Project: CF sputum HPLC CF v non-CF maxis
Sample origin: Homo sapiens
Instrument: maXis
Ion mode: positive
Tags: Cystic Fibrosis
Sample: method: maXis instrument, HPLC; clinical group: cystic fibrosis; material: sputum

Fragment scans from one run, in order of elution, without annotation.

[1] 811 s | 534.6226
strong (>30%): 203.103 231.098 129.100
medium (5-30%): 183.148 313.185 442.229 377.204 230.114 281.157 232.103 229.151 110.072 464.724 168.068 386.215 443.224 416.192 120.076 140.071 169.096 302.135 204.102

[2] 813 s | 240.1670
strong (>30%): 148.075 121.064 120.079 130.065
medium (5-30%): 149.079 103.054 136.075 133.052 122.069 130.108 121.082 129.101 110.071 119.049 131.050 165.083 109.041 111.076 100.036 154.932 101.057 110.025

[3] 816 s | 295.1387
strong (>30%): 120.081
medium (5-30%): 103.054 121.085 152.057 110.069 130.049 102.054 111.091 129.102
weak (<5%): 95.061 91.058 104.057 152.077 169.106 53.897 112.089 256.271 92.057 93.046 93.068 96.085 121.005

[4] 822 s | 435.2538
strong (>30%): 231.098 203.102 244.165 325.188 313.061
medium (5-30%): 185.093 129.102 396.226 210.020 140.070 168.065 358.208 204.106 302.134 213.087 102.055 167.080 173.127 136.064 285.182 232.100 110.071

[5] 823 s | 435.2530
strong (>30%): 203.102 231.098 313.061 325.187
medium (5-30%): 129.101 244.166 245.077 201.123 140.070 233.153 189.125 136.064 358.213 168.064 185.129 210.020 173.127 185.092 213.088 232.098 183.148 197.125

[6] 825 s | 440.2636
strong (>30%): 141.103 215.139 298.143 169.096 404.733 129.104
medium (5-30%): 356.204 185.090 426.231 136.076 202.088 308.196 354.167 400.221 324.678 216.094 201.085 203.105 244.130 142.108 147.111 231.099

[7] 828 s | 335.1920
strong (>30%): 281.123 120.066 320.137
medium (5-30%): 263.115 102.056 124.086 129.104 110.071 264.096 127.086 253.129 155.082 226.153 201.122 209.101 237.095 219.135 177.103 294.164 203.118 282.125 185.096

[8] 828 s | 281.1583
strong (>30%): 136.076 119.049
medium (5-30%): 120.081 129.106 137.080 91.053 116.071 110.070 104.053 157.106 130.086 257.124 120.051 217.112 141.103 169.135 99.060 165.052 211.153 102.058 147.113 107.053

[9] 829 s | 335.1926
strong (>30%): 281.125 120.066 320.133 263.115
medium (5-30%): 102.055 129.102 235.121 124.088 155.080 322.184 110.071 253.127 264.102 132.101 237.097 156.103 127.086 209.101 136.078 294.160 201.124 212.118

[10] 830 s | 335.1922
strong (>30%): 281.125 120.065 127.086 129.103 263.113
medium (5-30%): 320.137 102.055 235.119 279.135 136.075 110.071 155.081 201.123 219.133 310.152 159.091 237.099 267.133 141.100 294.165 112.085 169.102

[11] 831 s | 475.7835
strong (>30%): 404.731 203.103 215.137 405.234
medium (5-30%): 276.136 244.092 165.102 243.134 201.124 120.082 204.107 229.155 356.206 247.125 169.099 230.112 358.164 248.139 426.232 169.131 133.090 235.095

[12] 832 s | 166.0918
strong (>30%): 103.055 120.081
medium (5-30%): 119.075 104.058 121.082 151.047 91.052 105.062 83.087 102.046 117.062 93.067 107.050 107.080 100.929 116.051 129.044 110.036
weak (<5%): 118.067
